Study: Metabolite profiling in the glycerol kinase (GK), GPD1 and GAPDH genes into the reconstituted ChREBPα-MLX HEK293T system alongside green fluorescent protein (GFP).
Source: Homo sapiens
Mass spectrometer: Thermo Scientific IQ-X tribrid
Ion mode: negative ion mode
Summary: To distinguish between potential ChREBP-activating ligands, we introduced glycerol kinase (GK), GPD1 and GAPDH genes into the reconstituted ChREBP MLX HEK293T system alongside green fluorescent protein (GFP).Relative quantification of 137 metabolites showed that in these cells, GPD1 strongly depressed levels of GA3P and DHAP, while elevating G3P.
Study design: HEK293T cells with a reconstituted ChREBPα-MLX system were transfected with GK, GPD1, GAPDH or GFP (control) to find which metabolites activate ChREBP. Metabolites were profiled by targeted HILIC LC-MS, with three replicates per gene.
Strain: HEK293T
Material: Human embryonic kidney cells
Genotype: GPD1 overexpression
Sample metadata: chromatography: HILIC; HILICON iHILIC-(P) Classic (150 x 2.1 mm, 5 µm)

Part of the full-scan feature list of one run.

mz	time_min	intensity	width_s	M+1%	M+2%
149.045	7.20	1.9e4	22	-	-
110.061	7.20	1.7e4	9	-	-
83.014	7.20	1.6e4	15	-	-
348.106	7.23	1.9e5	6	10	-
310.114	7.23	1.4e5	8	12	-
275.088	7.23	7.7e4	9	-	-
119.035	7.23	6.5e4	18	-	-
424.127	7.23	4.8e4	7	-	-
192.088	7.23	4.1e4	9	-	-
246.020	7.23	3.1e4	7	-	-
416.141	7.23	2.1e4	7	-	-
379.105	7.23	1.9e4	6	-	-
331.151	7.23	1.7e4	7	-	-
433.039	7.23	1.7e4	12	-	-
423.130	7.23	1.6e4	6	-	-
145.050	7.25	1.5e5	9	6	-
324.087	7.25	1.3e5	7	-	-
594.181	7.25	3.6e4	6	-	-
474.109	7.25	2.4e4	6	-	-
230.067	7.25	1.6e4	10	-	-
117.019	7.28	2.0e5	9	-	-
203.104	7.28	3.9e4	9	-	-
116.929	7.28	3.9e4	19	-	-
248.023	7.28	3.8e4	9	-	-
256.076	7.28	2.6e4	7	-	-
305.099	7.28	2.5e4	12	-	-
344.110	7.28	2.4e4	7	-	-
103.999	7.28	2.1e4	21	-	-
178.018	7.28	1.6e4	6	-	-
127.040	7.28	1.6e4	12	-	-
103.004	7.28	1.6e4	13	-	-
357.141	7.28	1.5e4	12	-	-
493.066	7.28	1.4e4	6	-	-
152.010	7.28	1.4e4	9	-	-
249.055	7.30	1.8e5	7	-	-
98.967	7.30	1.7e5	30	-	-
151.013	7.30	1.6e5	7	-	-
250.093	7.30	1.3e5	6	-	-
237.124	7.30	1.3e5	9	11	-
265.148	7.30	1.2e5	19	14	-
73.029	7.30	1.1e5	9	-	-
126.905	7.30	1.0e5	19	-	-
266.088	7.30	9.3e4	6	-	-
137.036	7.30	9.2e4	7	-	-
268.104	7.30	8.8e4	6	-	-
116.960	7.30	8.7e4	16	-	-
191.020	7.30	8.7e4	15	-	-
573.127	7.30	8.6e4	6	-	-
247.039	7.30	8.0e4	7	-	-
165.019	7.30	7.5e4	21	-	-
303.032	7.30	7.4e4	7	-	-
155.059	7.30	7.2e4	7	-	-
80.965	7.30	7.0e4	12	-	-
96.977	7.30	6.7e4	6	-	-
121.029	7.30	6.3e4	41	-	-
75.009	7.30	6.2e4	10	-	-
275.054	7.30	6.0e4	6	-	-
110.072	7.30	5.3e4	7	-	-
249.109	7.30	4.8e4	7	-	-
192.018	7.30	4.6e4	6	-	-
136.052	7.30	4.5e4	7	-	-
203.056	7.30	4.3e4	7	-	-
183.041	7.30	4.2e4	7	-	-
172.958	7.30	4.0e4	18	-	-
134.895	7.30	3.8e4	7	-	-
170.997	7.30	3.6e4	19	-	-
71.515	7.30	3.4e4	7	-	-
334.125	7.30	2.9e4	6	-	-
176.044	7.30	2.8e4	6	-	-
71.516	7.30	2.7e4	9	-	-
169.062	7.30	2.4e4	10	-	-
169.098	7.30	2.4e4	22	-	-
205.072	7.30	2.4e4	19	-	-
189.077	7.30	2.4e4	9	-	-
123.902	7.30	2.3e4	29	-	-
302.055	7.30	2.3e4	7	-	-
219.051	7.30	2.3e4	15	-	-
188.093	7.30	2.3e4	9	-	-
277.050	7.30	2.2e4	6	-	-
93.034	7.30	2.2e4	16	-	-
323.112	7.30	2.1e4	7	-	-
171.077	7.30	2.1e4	16	-	-
195.041	7.30	2.0e4	7	-	-
96.985	7.30	1.8e4	10	-	-
94.030	7.30	1.8e4	10	-	-
96.045	7.30	1.7e4	9	-	-
196.073	7.30	1.7e4	6	-	-
239.140	7.30	1.7e4	27	-	-
272.150	7.30	1.6e4	22	-	-
213.051	7.30	1.6e4	6	-	-
72.970	7.30	1.5e4	12	-	-
282.065	7.33	7.8e4	9	-	-
93.046	7.33	7.2e4	9	-	-
177.040	7.33	4.0e4	13	-	-
307.034	7.33	3.8e4	9	-	-
111.009	7.33	3.7e4	10	-	-
216.088	7.33	3.3e4	18	-	-
702.073	7.33	3.2e4	6	-	-
343.091	7.33	3.1e4	7	-	-
365.051	7.33	2.7e4	6	-	-
87.822	7.33	2.4e4	9	-	-
327.181	7.33	2.4e4	9	-	-
140.072	7.33	2.3e4	21	-	-
88.259	7.33	2.3e4	9	-	-
308.186	7.33	2.0e4	7	-	-
100.934	7.33	2.0e4	6	-	-
108.057	7.33	1.8e4	6	-	-
309.171	7.33	1.7e4	7	-	-
162.077	7.33	1.6e4	7	-	-
365.135	7.33	1.5e4	6	-	-
293.176	7.33	1.5e4	10	-	-
413.080	7.33	1.5e4	6	-	-
200.056	7.35	2.2e5	7	11	-
331.555	7.35	1.5e5	9	-	-
245.078	7.35	8.4e4	9	9	-
185.057	7.35	7.9e4	7	-	-
174.077	7.35	6.9e4	7	-	-
260.023	7.35	5.3e4	9	-	-
265.019	7.35	4.4e4	6	-	-
162.023	7.35	3.8e4	6	-	-
73.791	7.35	3.7e4	9	-	-
291.083	7.35	3.5e4	6	-	-
343.995	7.35	3.1e4	9	-	-
73.792	7.35	2.4e4	7	-	-
391.147	7.35	2.3e4	9	-	-
227.067	7.35	2.3e4	9	-	-
241.012	7.35	2.0e4	9	-	-
203.067	7.35	2.0e4	7	-	-
253.987	7.35	1.4e4	7	-	-
143.035	7.38	2.1e5	24	5	-
299.087	7.38	1.2e5	7	-	-
926.255	7.38	1.2e5	6	43	-
87.045	7.38	6.3e4	10	-	-
168.018	7.38	5.1e4	10	-	-
171.066	7.38	3.4e4	9	-	-
117.056	7.38	3.2e4	7	-	-
295.093	7.38	2.9e4	10	-	-
219.064	7.38	2.0e4	6	-	-
341.150	7.38	1.7e4	6	-	-
543.162	7.38	1.5e4	6	-	-
261.132	7.40	8.5e4	7	-	-
283.113	7.40	8.1e4	7	-	-
392.201	7.40	6.8e4	6	-	-
654.339	7.40	5.4e4	6	-	-
97.028	7.40	4.4e4	7	-	-
166.039	7.40	3.8e4	7	-	-
442.167	7.40	1.5e4	6	-	-
649.303	7.42	1.3e5	6	-	-
775.336	7.42	8.6e4	6	-	-
411.165	7.42	6.0e4	9	-	-
345.143	7.42	5.8e4	9	-	-
376.101	7.42	5.7e4	12	-	-
409.105	7.42	5.7e4	6	-	-
324.093	7.42	3.8e4	7	-	-
277.038	7.42	3.3e4	6	-	-
158.057	7.42	3.0e4	9	-	-
168.036	7.42	1.6e4	6	-	-
127.051	7.45	2.2e5	4	-	-
644.267	7.45	1.1e5	6	-	-
217.119	7.45	9.4e4	9	-	-
603.158	7.45	7.4e4	7	25	-
299.101	7.47	2.3e5	9	-	-
292.072	7.47	1.8e5	7	-	-
226.048	7.47	1.4e5	7	-	-
428.109	7.47	1.2e5	7	-	-
368.088	7.47	1.2e5	6	-	-
820.281	7.47	1.1e5	6	-	-
694.248	7.47	8.5e4	6	-	-
125.001	7.47	8.4e4	9	-	-
145.051	7.47	8.0e4	10	-	-
152.996	7.47	7.1e4	7	-	-
294.069	7.47	5.5e4	7	-	-
124.007	7.47	4.9e4	17	-	-
316.116	7.47	4.5e4	9	-	-
293.099	7.47	4.0e4	10	-	-
167.011	7.47	2.5e4	6	-	-
181.027	7.47	2.3e4	7	-	-
442.124	7.47	2.3e4	6	-	-
100.040	7.50	1.8e5	23	8	-
434.037	7.50	1.0e5	17	23	-
257.078	7.50	1.0e5	9	-	-
95.980	7.50	8.3e4	37	-	-
384.154	7.50	7.1e4	6	-	-
104.035	7.50	6.3e4	7	-	-
114.902	7.50	6.0e4	19	-	-
126.031	7.50	5.5e4	40	-	-
255.233	7.50	5.2e4	38	-	-
305.044	7.50	4.3e4	9	-	-
91.040	7.50	3.6e4	17	-	-
262.985	7.50	3.4e4	12	-	-
188.962	7.50	3.1e4	7	-	-
157.014	7.50	3.0e4	6	-	-
101.061	7.50	2.6e4	29	-	-
283.264	7.50	2.6e4	41	-	-
133.014	7.50	2.6e4	7	-	-
76.769	7.50	2.4e4	6	-	-
124.040	7.50	2.3e4	48	-	-
77.969	7.50	2.2e4	7	-	-
218.103	7.50	2.2e4	9	-	-
148.040	7.50	2.1e4	16	-	-
